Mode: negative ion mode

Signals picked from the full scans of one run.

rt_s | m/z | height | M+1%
378 | 125.876 | 2.4e1 | -
378 | 183.017 | 1.4e1 | -
378 | 128.927 | 4.1e0 | -
379 | 160.844 | 1.6e1 | -
379 | 118.991 | 8.1e0 | -
379 | 263.852 | 4.1e0 | -
379 | 277.078 | 3.0e0 | -
379 | 170.834 | 2.8e1 | -
380 | 207.827 | 5.1e0 | -
381 | 677.123 | 1.5e1 | -
381 | 162.976 | 9.9e0 | -
381 | 631.090 | 7.1e0 | -
381 | 662.285 | 3.0e0 | -
381 | 438.028 | 2.4e1 | -
381 | 172.831 | 2.3e1 | -
382 | 641.119 | 3.2e1 | -
382 | 173.870 | 1.0e1 | -
382 | 114.939 | 9.3e0 | -
382 | 179.108 | 3.3e1 | -
382 | 675.272 | 1.8e1 | -
382 | 135.114 | 8.1e0 | -
383 | 642.104 | 1.0e1 | -
383 | 135.117 | 8.1e0 | -
383 | 713.042 | 7.1e0 | -
383 | 168.836 | 1.8e1 | -
383 | 561.320 | 1.7e1 | -
383 | 176.831 | 4.7e0 | -
384 | 595.118 | 1.3e1 | -
384 | 125.874 | 2.4e1 | -
384 | 135.903 | 5.1e0 | -
385 | 115.919 | 2.5e1 | -
386 | 127.868 | 1.8e1 | -
386 | 162.840 | 1.5e1 | -
386 | 112.983 | 3.0e0 | -
387 | 172.865 | 9.6e0 | -
387 | 543.311 | 7.1e0 | -
387 | 393.034 | 4.1e0 | -
387 | 137.009 | 4.5e1 | -
387 | 102.950 | 2.4e1 | -
387 | 605.350 | 1.5e1 | -
388 | 164.839 | 1.0e1 | -
388 | 476.112 | 1.0e1 | -
388 | 123.904 | 5.1e0 | -
388 | 162.985 | 1.2e1 | -
389 | 160.844 | 1.7e1 | -
389 | 677.146 | 1.5e1 | -
390 | 573.260 | 4.1e0 | -
390 | 263.869 | 7.1e0 | -
390 | 199.810 | 6.5e0 | -
391 | 605.340 | 2.2e1 | -
391 | 115.921 | 1.9e1 | -
391 | 117.930 | 9.1e0 | -
391 | 141.865 | 5.1e0 | -
391 | 125.873 | 2.5e1 | -
391 | 118.990 | 8.1e0 | -
392 | 125.878 | 2.9e1 | -
392 | 115.918 | 1.6e1 | -
392 | 163.862 | 4.1e0 | -
393 | 170.832 | 2.3e1 | -
393 | 161.867 | 1.1e1 | -
393 | 145.932 | 9.1e0 | -
394 | 779.317 | 1.1e1 | -
396 | 160.845 | 1.8e1 | -
396 | 146.938 | 1.2e1 | -
396 | 501.301 | 1.1e1 | -
397 | 101.938 | 1.0e1 | -
397 | 174.828 | 1.2e1 | -
397 | 199.801 | 7.1e0 | -
397 | 501.314 | 6.5e0 | -
398 | 168.838 | 2.0e1 | -
398 | 559.310 | 7.1e0 | -
399 | 102.949 | 2.5e1 | -
399 | 173.873 | 1.1e1 | -
399 | 159.859 | 1.0e1 | -
400 | 160.845 | 2.6e1 | -
400 | 145.927 | 9.7e0 | -
400 | 176.827 | 4.8e0 | -
400 | 127.868 | 1.7e1 | -
401 | 125.874 | 3.0e1 | -
401 | 506.121 | 2.1e1 | -
401 | 490.112 | 1.2e1 | -
401 | 100.932 | 1.1e1 | -
401 | 118.993 | 8.1e0 | -
401 | 172.833 | 3.1e1 | -
401 | 250.836 | 4.1e0 | -
402 | 183.015 | 1.6e1 | -
402 | 199.800 | 9.6e0 | -
402 | 508.123 | 4.1e0 | -
402 | 603.331 | 2.5e1 | -
402 | 535.072 | 1.9e1 | -
402 | 135.902 | 1.0e1 | -
403 | 170.833 | 3.0e1 | -
403 | 174.830 | 1.7e1 | -
403 | 492.122 | 7.0e0 | -
403 | 168.841 | 2.5e1 | -
403 | 134.987 | 8.1e0 | -
404 | 168.835 | 2.0e1 | -
404 | 117.930 | 1.4e1 | -
404 | 136.879 | 1.1e1 | -
405 | 619.338 | 4.4e0 | -
